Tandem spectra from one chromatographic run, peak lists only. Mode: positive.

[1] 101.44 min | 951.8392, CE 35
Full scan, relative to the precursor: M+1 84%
<masses>431.3234 432.3302 449.1943 698.6756 701.6024 702.6444 934.9122 936.1518 936.8779 937.9434</masses>
<heights>52 65 55 141 67 103 42 122 999 158</heights>

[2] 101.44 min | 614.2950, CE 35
<masses>272.2994 282.1561 283.2842 287.0010 288.1120 310.2040 315.3267 333.3119 375.3273 415.4184 419.4478 433.7124 446.4895 464.3732 468.4003 509.6885 520.7153 521.4910 531.7393 532.4656 537.6389 539.0141 550.4980 553.4623 555.5599 567.5059 568.5161 570.0169 577.6343 578.4507 582.4512 584.4789 586.4227 595.6476 596.4521 597.1459</masses>
<heights>52 45 103 122 101 45 57 82 74 377 48 54 47 76 49 162 50 74 48 54 58 80 198 52 71 343 405 86 69 74 49 47 58 999 645 96</heights>

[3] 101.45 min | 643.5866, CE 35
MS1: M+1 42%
<masses>247.2688 283.3380 327.2707 331.3449 390.7245 393.3224 415.4903 416.4600 417.2437 433.4173 447.4891 451.5327 459.2994 514.4603 521.8891 523.1563 539.9531 541.8353 555.8815 562.6853 567.6961 579.8575 581.5414 583.7724 584.5728 585.6427 597.9300 598.7742 599.4803 601.4997 608.8190 612.5147 624.9831 625.7031 626.4977 627.3156</masses>
<heights>56 57 122 107 74 69 316 138 96 108 61 109 67 57 75 95 66 65 62 119 70 74 130 141 80 211 278 208 120 121 136 106 143 585 999 671</heights>

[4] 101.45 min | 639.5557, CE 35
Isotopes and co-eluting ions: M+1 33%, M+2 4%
<masses>249.1693 282.3394 283.3407 369.3045 371.2935 372.2908 387.2499 388.2977 389.3552 390.4025 406.9021 408.0675 430.1888 577.4958 594.6774 595.5076 611.5900 612.6480 621.5836 622.6570 623.5752</masses>
<heights>40 236 54 121 209 71 105 42 498 125 297 72 68 45 225 52 235 79 999 588 64</heights>

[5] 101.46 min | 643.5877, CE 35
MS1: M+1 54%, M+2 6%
<masses>221.1614 273.1195 287.0914 312.3730 313.3197 315.2318 327.2950 329.1243 331.3380 335.4073 339.1967 371.2369 374.4311 389.3420 391.3812 392.3473 414.6821 415.3168 416.3186 433.1534 451.3350 467.6657 509.9097 521.3693 561.4152 583.6454 585.8148 596.7025 597.5783 598.5544 599.4103 607.3542 614.5770 624.5943 625.4243 626.5740</masses>
<heights>93 72 149 180 75 52 76 58 93 511 48 109 50 54 59 66 73 547 79 162 70 51 42 55 54 84 45 163 220 66 96 59 90 435 999 180</heights>

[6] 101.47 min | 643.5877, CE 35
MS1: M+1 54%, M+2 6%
<masses>240.1225 251.2317 283.2553 287.7694 308.3671 316.1965 317.0749 327.2995 331.3362 336.3965 374.3141 375.9402 389.2503 391.2945 415.4934 416.3746 433.7995 447.4484 451.4697 460.2585 523.3687 538.3745 556.4239 569.3405 572.4445 581.1418 585.7106 586.7581 596.9126 597.6479 598.3629 600.3478 609.4474 625.6602 626.4017 627.4101</masses>
<heights>59 99 77 81 74 91 74 181 139 169 82 89 172 68 191 309 73 154 82 71 91 77 94 72 88 103 55 133 79 112 261 124 130 491 999 780</heights>

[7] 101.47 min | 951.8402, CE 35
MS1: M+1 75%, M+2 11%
<masses>431.1827 432.1251 697.7143 698.7183 701.5353 702.5154 935.9001 936.9226 938.0488</masses>
<heights>54 76 56 134 42 96 78 999 110</heights>

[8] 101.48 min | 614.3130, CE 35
<masses>221.0395 265.3040 277.3077 288.1031 301.3339 327.3585 331.3682 389.0504 407.1776 415.2614 419.4825 437.3596 463.2271 464.3812 507.1109 527.4335 550.4737 553.6600 556.8192 567.6854 568.6661 571.6171 577.3918 578.0882 578.8671 581.7546 582.7747 595.4540 596.3874 597.4821</masses>
<heights>50 79 46 46 44 133 49 46 45 377 63 70 48 55 52 63 44 44 72 451 425 45 57 119 42 151 58 727 999 257</heights>

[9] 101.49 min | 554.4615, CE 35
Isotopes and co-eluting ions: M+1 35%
<masses>177.0741 221.1275 227.2157 239.0245 283.1378 327.2433 508.7877 509.5034 535.5779 536.6996 537.4293</masses>
<heights>100 42 43 42 63 999 185 199 89 330 89</heights>

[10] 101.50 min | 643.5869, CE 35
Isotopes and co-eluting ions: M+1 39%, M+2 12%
<masses>221.1798 229.9994 273.2654 287.1105 314.9731 371.2408 373.3950 389.2682 392.3921 393.4587 415.3533 433.0591 509.5911 561.5231 567.7144 585.6000 587.4011 590.5659 596.8489 597.6314 598.6742 607.4849 612.3467 624.6402 625.4591 626.5026</masses>
<heights>92 43 47 113 41 62 52 84 65 45 341 103 46 47 49 55 42 43 103 178 55 62 50 278 999 176</heights>

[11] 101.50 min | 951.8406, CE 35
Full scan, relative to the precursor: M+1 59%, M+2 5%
<masses>432.1716 433.1868 450.3511 698.6620 702.1978 936.2318 936.9653 938.0539</masses>
<heights>89 48 42 89 64 114 999 116</heights>

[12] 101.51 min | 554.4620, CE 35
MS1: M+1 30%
<masses>176.9990 327.1866 419.0067 508.1205 509.4702 535.7808 536.6612 537.4055</masses>
<heights>51 999 43 54 328 179 430 88</heights>

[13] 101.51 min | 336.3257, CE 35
<masses>226.2457 240.2738 301.3190 319.2638</masses>
<heights>40 57 478 999</heights>

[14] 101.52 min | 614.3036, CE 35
<masses>198.9946 237.1114 265.1648 287.3099 288.2283 295.1588 301.1503 315.0280 343.1833 395.1650 415.2164 440.1298 441.3040 450.8870 464.1253 509.5195 519.8082 521.4121 525.6788 526.5804 532.2939 550.2983 553.2036 554.1257 555.2059 567.6683 568.4797 569.9903 570.9255 572.6003 577.8558 581.7759 585.4454 595.4657 596.4023 597.3458</masses>
<heights>57 73 46 129 90 49 60 57 92 50 250 62 44 67 122 99 50 63 47 50 145 141 134 52 66 345 329 73 51 46 141 76 122 892 999 192</heights>

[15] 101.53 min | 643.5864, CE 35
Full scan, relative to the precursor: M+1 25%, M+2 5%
<masses>193.1279 220.8470 227.1470 264.8632 281.1573 283.3387 284.2607 287.0887 300.9027 312.3427 314.9034 331.3313 371.3492 389.3503 392.3298 409.4666 415.2755 416.1793 433.0249 440.3083 451.2595 490.7930 567.3005 579.0719 580.2405 585.4782 597.0037 597.9471 607.4466 611.3246 614.6400 624.7587 625.4608 626.4432</masses>
<heights>50 89 51 61 53 90 45 192 46 230 66 79 76 113 60 63 346 73 329 41 45 51 67 116 48 50 230 128 52 67 79 553 999 110</heights>

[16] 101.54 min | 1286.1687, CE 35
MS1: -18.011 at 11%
<masses>580.1901 746.5835 757.8279 797.6165 829.7527 836.3459 842.5374 916.7649 929.3052 996.8257 1000.6460 1006.0115 1006.8497 1022.7827 1033.2198 1034.8824 1068.3086 1112.7864 1114.8730 1236.2236 1244.9819 1256.6449 1267.2919 1268.4639 1269.0649</masses>
<heights>151 310 243 155 356 64 116 265 94 90 210 117 270 230 326 203 77 142 160 99 247 120 64 999 66</heights>

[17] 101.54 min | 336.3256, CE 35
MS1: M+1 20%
<masses>198.1275 226.2150 238.2338 240.1689 301.3433 319.3173</masses>
<heights>44 44 50 66 465 999</heights>

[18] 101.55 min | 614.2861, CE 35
<masses>223.1219 283.8262 287.8670 307.3589 361.2919 415.3250 464.4064 481.8576 509.4777 510.4238 515.7427 550.1592 553.8097 558.5526 567.5352 568.3553 569.2979 577.6404 578.7054 595.5743 596.4088 597.5378</masses>
<heights>50 65 68 432 53 114 53 48 84 45 56 73 65 45 320 402 47 94 50 654 999 214</heights>

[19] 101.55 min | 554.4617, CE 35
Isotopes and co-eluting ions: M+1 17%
<masses>220.8695 283.2119 315.1446 327.2493 426.3847 451.3999 506.4998 508.0075 509.1611 509.7935 536.1190 536.7577 537.4232</masses>
<heights>47 47 41 999 55 70 46 184 295 143 376 614 122</heights>

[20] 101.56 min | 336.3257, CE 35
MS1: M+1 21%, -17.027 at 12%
<masses>198.2280 240.1885 252.1154 301.3388 319.2868</masses>
<heights>44 52 40 492 999</heights>

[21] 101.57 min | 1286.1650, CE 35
<masses>566.4188 586.4019 614.7249 637.4858 829.9196 853.7921 876.0554 907.6189 917.6858 945.4327 969.8831 1004.0608 1005.0536 1005.9489 1007.9736 1032.0378 1040.1414 1078.0469 1128.9604 1135.9812 1158.9019 1167.8693 1170.8726 1224.9691 1227.4392 1228.1052 1241.6978 1243.5906 1251.5007 1258.6488 1267.4760 1269.1733 1270.1218 1272.3049</masses>
<heights>117 77 281 50 215 243 137 74 102 238 46 162 159 217 281 442 57 208 109 112 46 113 176 220 220 97 50 138 86 143 342 999 395 275</heights>

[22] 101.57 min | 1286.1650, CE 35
<masses>685.1814 734.2701 742.7208 799.7558 823.0456 857.7750 915.8910 924.2891 973.8884 1002.3892 1004.0712 1019.9368 1042.3247 1115.2034 1152.0083 1153.6331 1197.3676 1220.7278 1223.0696 1227.9471 1240.1042 1250.2885 1265.9841 1268.2678 1270.2144</masses>
<heights>57 525 195 183 165 183 194 111 242 266 226 262 153 201 315 423 165 58 102 82 999 65 113 451 338</heights>

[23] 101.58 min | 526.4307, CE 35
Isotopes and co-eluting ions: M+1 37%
<masses>177.1403 206.1307 249.1721 256.2477 273.0516 274.2404 283.2817 286.1425 307.1514 327.2522 329.2950 355.4370 356.0926 392.3162 395.9948 398.1436 402.0272 410.3856 426.3402 451.3861 452.2426 454.3639 467.6841 479.3555 480.3041 497.9001 507.5158 508.5063 509.4323 510.1694 521.4894</masses>
<heights>86 58 132 50 48 196 40 69 47 999 47 49 57 53 89 70 52 62 80 69 59 41 112 126 303 54 432 831 962 45 66</heights>

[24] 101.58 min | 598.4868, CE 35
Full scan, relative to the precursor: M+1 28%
<masses>177.0939 221.1251 265.0940 268.2443 327.2339 371.2111 388.4053 552.1873 553.3432 579.6862 580.5532 581.3287</masses>
<heights>56 68 43 55 63 999 44 117 172 348 309 144</heights>

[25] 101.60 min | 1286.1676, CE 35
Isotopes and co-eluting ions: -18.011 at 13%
<masses>527.4364 825.7948 840.6803 885.5482 903.1982 913.6791 915.8682 999.0100 1029.9346 1033.2296 1085.7180 1108.1157 1110.3728 1112.6683 1117.9614 1222.2844 1247.0317 1266.1932 1267.7864 1269.2083</masses>
<heights>147 111 50 409 120 165 163 103 117 77 259 242 346 99 85 337 85 72 999 98</heights>

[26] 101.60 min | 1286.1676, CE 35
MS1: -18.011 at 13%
<masses>560.4851 631.9138 698.7742 724.3638 815.5977 875.8475 876.4594 917.6804 968.1953 991.5570 1005.0669 1007.9191 1026.8230 1034.0317 1058.8328 1077.5020 1081.0745 1144.8872 1190.0038 1225.8235 1228.0790 1240.8634 1242.8616 1251.5151 1268.3741</masses>
<heights>188 368 105 486 500 388 369 392 221 208 241 230 441 312 761 755 752 196 460 105 999 146 138 155 273</heights>

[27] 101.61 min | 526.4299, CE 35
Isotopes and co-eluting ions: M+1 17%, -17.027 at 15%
<masses>327.2181 509.1968</masses>
<heights>999 681</heights>

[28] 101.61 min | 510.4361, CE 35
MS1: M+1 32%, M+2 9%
<masses>177.0442 283.2128 465.3602 491.8069 492.5671</masses>
<heights>75 999 295 43 156</heights>

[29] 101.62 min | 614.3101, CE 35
<masses>221.1582 281.1190 297.1708 327.2741 332.3693 363.3806 370.4372 371.3317 394.3833 415.1281 433.4424 434.1742 441.6714 451.5469 467.5328 469.3048 471.4312 474.3292 509.6580 515.3997 525.5174 532.6455 550.2491 553.5568 555.6910 562.3772 567.4287 568.5274 569.6154 572.3328 577.5540 582.2885 585.4474 595.5053 596.3732 597.4921</masses>
<heights>165 65 80 73 66 65 66 82 90 210 69 85 127 66 78 127 77 72 186 68 81 80 270 110 233 67 385 293 122 111 71 113 82 944 999 111</heights>

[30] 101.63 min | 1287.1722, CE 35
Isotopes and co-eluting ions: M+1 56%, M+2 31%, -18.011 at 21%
<masses>468.6507 567.4731 622.3598 627.3025 651.0502 696.8662 859.8978 910.4054 962.9556 975.8844 1006.0548 1015.2560 1104.6467 1134.9110 1145.4792 1200.1886 1209.5906 1224.5709 1227.8802 1230.4124 1241.1040 1242.8579 1269.1316</masses>
<heights>454 295 290 225 320 216 159 177 225 257 999 166 370 198 181 431 79 364 143 239 345 356 527</heights>

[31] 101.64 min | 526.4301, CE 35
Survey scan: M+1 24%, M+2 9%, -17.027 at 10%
<masses>327.3197 480.4501 507.4656 508.6084 509.2733</masses>
<heights>999 51 41 163 360</heights>

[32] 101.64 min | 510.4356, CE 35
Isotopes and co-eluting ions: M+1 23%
<masses>177.1384 256.9135 283.0604 315.1220 317.2205 328.3883 464.6765 465.4608 482.4130 491.3781 492.5381 494.0200 501.5268</masses>
<heights>54 79 718 45 47 77 135 219 87 168 999 68 49</heights>

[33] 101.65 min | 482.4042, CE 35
<masses>283.2369 437.2734 463.7055 465.0912</masses>
<heights>763 46 58 999</heights>

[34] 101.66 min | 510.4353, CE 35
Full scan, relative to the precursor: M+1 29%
<masses>177.0661 283.1791 464.5380 465.2437 492.5597</masses>
<heights>59 999 47 325 93</heights>

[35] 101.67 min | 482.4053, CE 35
<masses>283.1599 436.3246 437.2924 465.2475</masses>
<heights>848 41 40 999</heights>

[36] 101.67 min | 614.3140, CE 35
<masses>221.0246 225.0830 249.2978 282.3235 287.1791 306.6877 307.3823 308.2610 313.3594 331.1941 337.2634 361.2488 385.3411 415.3021 461.8790 464.3270 469.3996 481.2110 487.0806 509.6019 510.4554 527.3895 532.3044 540.0419 550.4628 551.6411 555.3683 557.5344 567.5577 568.4231 569.2485 571.6204 581.8116 595.5663 596.5873 597.4339</masses>
<heights>56 87 105 120 80 89 591 86 79 75 65 79 95 208 52 70 58 93 56 76 176 72 93 84 206 85 115 80 428 404 64 144 65 990 999 167</heights>

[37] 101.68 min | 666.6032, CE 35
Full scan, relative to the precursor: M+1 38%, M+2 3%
<masses>219.2619 251.1532 372.4105 386.1118 389.0772 392.0827 399.4766 400.3002 401.4254 415.4506 416.8425 419.2772 432.5066 449.3729 457.3574 463.0632 467.5661 496.4050 507.9403 537.6280 550.4194 557.5489 611.4535 621.7453 623.8857 625.6280 626.6437 634.3990 637.6919 639.8161 640.7391 642.9234 644.1627 649.7134 650.5978 651.5568</masses>
<heights>102 140 184 98 309 110 480 124 141 96 270 103 257 98 182 154 132 117 96 124 162 107 177 247 356 528 178 241 184 167 131 96 113 999 655 402</heights>

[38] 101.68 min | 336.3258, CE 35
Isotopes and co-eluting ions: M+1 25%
<masses>226.1974 301.3235 302.2748 319.2930 320.3863</masses>
<heights>46 381 213 999 395</heights>

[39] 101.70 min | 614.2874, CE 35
<masses>265.1949 282.2129 287.2167 343.3457 357.7319 359.1093 402.4869 417.4715 434.0780 448.3151 465.4937 497.5560 509.7256 522.2650 525.7723 539.2874 550.2624 553.3999 554.2872 555.3780 567.6031 568.3829 569.5317 577.9548 581.8026 586.6497 594.9697 595.7040 596.5582 597.3711</masses>
<heights>53 43 42 49 41 43 44 42 54 74 44 46 77 71 45 76 48 70 41 42 527 349 75 54 51 67 63 999 589 51</heights>

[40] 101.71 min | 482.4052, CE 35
<masses>283.1704 436.3464 437.2173 463.4203 464.3030 465.1964</masses>
<heights>611 43 50 63 46 999</heights>

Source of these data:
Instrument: LTQ-FT (Thermo Fisher Scientific)
Sample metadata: blank injection
Data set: LC-MS analysis of parsley
